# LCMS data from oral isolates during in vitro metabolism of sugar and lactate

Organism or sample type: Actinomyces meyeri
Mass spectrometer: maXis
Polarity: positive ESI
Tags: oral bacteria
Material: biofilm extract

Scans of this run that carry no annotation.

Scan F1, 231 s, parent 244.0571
103.0544 25
109.0653 14
111.0403 14
112.0176 12
120.0797 38
123.0844 13
131.0697 13
137.0677 13
156.0878 16
172.1113 14
200.1276 14
214.9918 16
217.1346 24
219.0494 14
220.0343 13
225.1052 13
228.9557 13
244.0576 100

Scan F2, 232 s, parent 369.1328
155.0651 6
195.0628 8
199.9672 6
205.9580 5
287.1373 7
296.0614 5
309.9450 6
318.1696 10
318.6671 8
323.2343 7
327.1570 6
329.9600 7
339.0009 6
339.1256 6
348.0157 5
354.8768 6
367.1239 19
369.1331 100

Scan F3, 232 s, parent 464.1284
192.9104 7
216.9338 8
220.0905 7
221.0037 8
233.0635 7
246.0863 8
247.0989 8
249.1187 14
272.9540 8
272.9901 7
303.1126 7
326.1427 10
359.2315 7
413.1571 28
413.6550 16
431.1297 7
461.1174 15
464.1281 100

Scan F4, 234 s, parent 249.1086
127.0746 6
138.0995 7
146.0647 7
149.9044 7
151.0714 6
159.0933 11
180.0066 6
180.8888 6
188.0788 9
189.0718 9
190.0765 6
192.8828 6
201.1016 6
202.1033 6
204.8997 7
216.0787 8
237.1035 7
249.1089 100

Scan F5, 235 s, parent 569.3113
169.0856 2
238.1097 2
280.1422 2
297.2233 2
298.3532 2
323.1484 2
344.0174 2
347.0324 2
347.8485 2
352.8887 2
380.8907 2
393.9582 2
412.8519 2
490.0368 2
504.1110 2
543.6057 3
545.1613 2
569.3123 100

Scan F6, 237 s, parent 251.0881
137.0164 5
151.0151 5
153.0001 5
160.9209 4
166.1098 5
174.0514 4
177.0045 4
179.0865 6
192.0764 5
193.0882 10
203.1032 4
205.9608 4
215.0559 4
223.1093 5
226.9875 5
234.9479 4
249.1092 23
251.0885 100

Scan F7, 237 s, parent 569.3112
135.0897 7
171.0243 7
211.9531 8
224.9681 8
251.0879 7
275.9046 7
279.9623 7
324.1150 6
330.9620 6
342.1815 6
349.3496 7
365.1361 6
410.0019 6
495.0100 7
497.4661 7
499.9995 9
518.1442 8
569.3136 100

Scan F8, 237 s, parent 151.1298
94.0726 6
105.0602 5
106.0006 5
107.0688 5
110.9187 5
118.9657 4
120.0797 5
128.9864 5
130.9558 5
134.0960 26
135.1033 100
136.1039 11
151.1302 19

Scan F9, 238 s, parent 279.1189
122.0681 8
151.0860 9
158.9904 9
171.1284 10
191.0738 8
191.1095 9
194.0980 9
194.1230 8
201.1932 10
205.9808 9
207.0609 26
213.9309 12
219.1849 9
237.9224 8
254.9563 10
277.1092 8
277.1622 11
279.1192 100

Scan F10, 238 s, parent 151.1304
94.0745 8
107.0708 7
107.0852 8
110.9690 9
112.0555 8
120.0427 8
120.0809 10
121.0828 9
122.0923 9
123.0706 8
128.0237 9
132.0032 14
132.9975 8
134.0963 51
135.1044 100
135.9399 9
136.1056 37
151.1308 18

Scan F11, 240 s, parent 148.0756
105.0581 7
106.0042 17
107.0750 10
110.9711 6
115.0521 11
118.9636 8
120.0813 8
122.0637 7
123.9642 10
124.0151 19
126.9647 9
128.9571 10
130.0646 20
132.0010 9
132.0811 6
134.0943 37
135.1034 100
142.0257 10

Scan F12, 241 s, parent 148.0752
106.0129 10
107.0070 13
107.0503 8
119.0765 8
120.0811 16
124.0108 8
130.0641 17
132.0059 15
134.0958 40
135.1032 100
136.1094 12
136.9279 7
139.0155 12
141.0715 9
148.0776 9

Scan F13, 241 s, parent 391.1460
149.0241 30
236.0994 17
266.0765 16
268.8495 18
280.0423 15
294.9939 15
297.9903 17
305.0837 15
328.0949 16
330.9927 16
348.1084 20
349.0049 32
350.9995 15
353.1093 16
360.0046 41
369.0866 15
389.1336 15
391.1474 100

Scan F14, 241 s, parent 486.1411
130.0623 16
149.0042 16
225.0308 19
230.0834 17
259.0113 15
283.0912 15
306.0439 15
339.1438 16
346.0543 16
366.0418 16
435.1711 24
435.6663 15
457.1305 15
461.4426 17
466.0798 17
483.1429 18
483.9234 19
486.1425 100

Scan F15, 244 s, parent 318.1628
157.9107 7
166.0868 8
180.9477 9
184.9369 9
193.0541 7
193.0901 9
222.9607 8
243.1386 7
247.0863 7
249.1082 7
253.0691 8
254.1023 8
256.0889 9
289.0458 9
316.1673 7
316.3513 7
316.6559 7
318.1636 100

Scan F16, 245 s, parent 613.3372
163.0715 10
184.9044 15
268.0800 10
332.8656 11
352.8738 10
361.9639 11
369.8824 10
391.1469 9
405.9460 10
437.1590 9
457.9735 11
482.5105 10
507.8133 9
517.4606 10
528.0444 11
540.0050 12
549.5334 9
613.3348 100

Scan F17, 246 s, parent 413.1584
153.9321 3
177.0761 3
208.0540 3
231.0928 4
233.0651 2
234.0794 3
250.0641 3
319.9331 3
343.2575 3
353.1244 4
362.1892 19
362.6955 4
363.1911 3
370.1772 3
410.1521 3
410.6572 11
411.1530 5
413.1588 100

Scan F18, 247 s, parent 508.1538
130.0442 8
188.0679 7
208.0110 9
245.0914 7
274.9567 9
281.1324 7
360.9423 10
371.1696 8
392.9359 10
397.2041 8
405.4610 8
448.1800 7
457.1854 34
457.6828 12
468.1618 10
505.1364 11
506.2606 9
508.1534 100

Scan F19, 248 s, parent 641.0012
220.1288 36
243.9400 46
288.9849 46
293.1033 35
352.9636 33
373.9931 32
382.1697 36
387.3539 42
423.5065 36
486.5188 34
492.4807 35
508.7780 32
532.9813 35
546.3005 38
595.1900 34
602.0043 69
617.5906 34
641.0077 100

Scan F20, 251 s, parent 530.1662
142.9369 6
164.9244 6
252.1277 6
371.0047 6
376.2048 6
426.1686 7
427.1964 6
461.1733 5
470.1887 8
479.1988 34
479.6987 16
480.2062 9
480.6884 6
491.7125 6
521.4022 6
527.1600 15
527.6579 13
530.1670 100

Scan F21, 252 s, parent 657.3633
135.0111 11
179.1159 16
328.9594 13
370.9205 12
372.1442 14
373.1161 12
377.9098 14
439.1587 12
456.0038 15
485.7247 15
491.9554 11
539.0635 11
555.0385 13
557.0189 11
623.0480 14
630.7517 13
633.5388 11
657.3598 100

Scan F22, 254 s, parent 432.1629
181.0441 21
190.0437 21
199.1211 20
262.1244 22
277.0921 28
295.1889 20
315.0926 20
358.9714 20
381.7227 20
384.1992 100
384.7025 35
385.2045 39
392.1868 21
393.1964 26
395.6945 21
396.2172 20
398.9991 22
432.1643 99

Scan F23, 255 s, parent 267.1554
102.9797 12
107.0524 15
162.9725 16
173.0945 12
174.9954 14
181.0977 14
195.0948 11
203.1487 15
206.0809 13
207.1021 12
208.0799 11
216.1344 12
220.9358 11
221.1133 10
227.0746 10
231.1322 12
239.0905 12
267.1555 100

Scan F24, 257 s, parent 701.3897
182.0282 5
205.0081 4
348.1606 4
410.9739 4
412.0478 4
470.3434 4
481.1564 4
546.1053 5
551.9857 4
557.9869 4
570.1627 4
618.9664 4
636.1012 4
643.7637 4
644.0137 19
645.0469 4
681.2206 4
701.3921 100

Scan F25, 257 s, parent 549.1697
374.1125 12
378.9784 15
414.2039 20
416.4670 13
419.1764 12
450.2418 22
450.7446 13
451.2383 15
458.7263 23
466.1859 16
487.1841 13
492.2019 23
498.2003 22
501.2106 100
501.7151 30
502.2085 23
546.6603 19
549.1732 32

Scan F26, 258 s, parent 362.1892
107.0503 7
136.9326 7
139.0507 7
144.0656 7
166.0919 7
177.0761 7
188.1389 7
206.0009 7
208.9852 8
228.0382 8
229.0040 7
247.0426 9
259.1395 7
268.0410 7
283.1616 7
324.1403 7
341.0230 7
362.1892 100

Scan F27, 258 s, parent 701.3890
139.1281 10
285.0301 10
298.0577 13
310.9236 10
331.0744 10
419.8692 12
438.9126 10
446.9797 10
451.1549 12
456.9392 12
512.4116 10
546.2261 9
569.3930 10
582.1000 13
635.7949 11
641.0094 10
644.0131 33
701.3924 100

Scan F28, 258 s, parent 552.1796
138.0668 12
142.9380 12
186.9179 10
366.9182 11
367.2003 10
399.0984 15
401.9621 11
403.0242 14
409.4824 12
465.1910 14
469.1096 13
492.7040 17
501.2115 53
501.7116 16
528.0033 13
531.1451 12
549.1761 17
552.1803 100

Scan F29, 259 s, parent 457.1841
175.0349 7
205.1363 8
216.0729 7
224.1272 7
225.0995 6
243.9586 10
245.9552 7
277.0945 13
334.8657 7
336.9886 8
370.6751 7
406.2142 22
406.7174 23
407.2173 7
454.1725 17
454.6745 13
455.6700 13
457.1832 100

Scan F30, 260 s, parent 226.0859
99.0811 67
101.9522 61
110.9732 59
116.9706 82
120.0144 60
123.0839 61
125.0702 79
145.9325 68
152.0181 76
153.0174 60
156.8895 76
160.9841 100
161.0762 76
178.9987 83
189.9622 76
191.1041 64
200.0657 67
207.9736 66
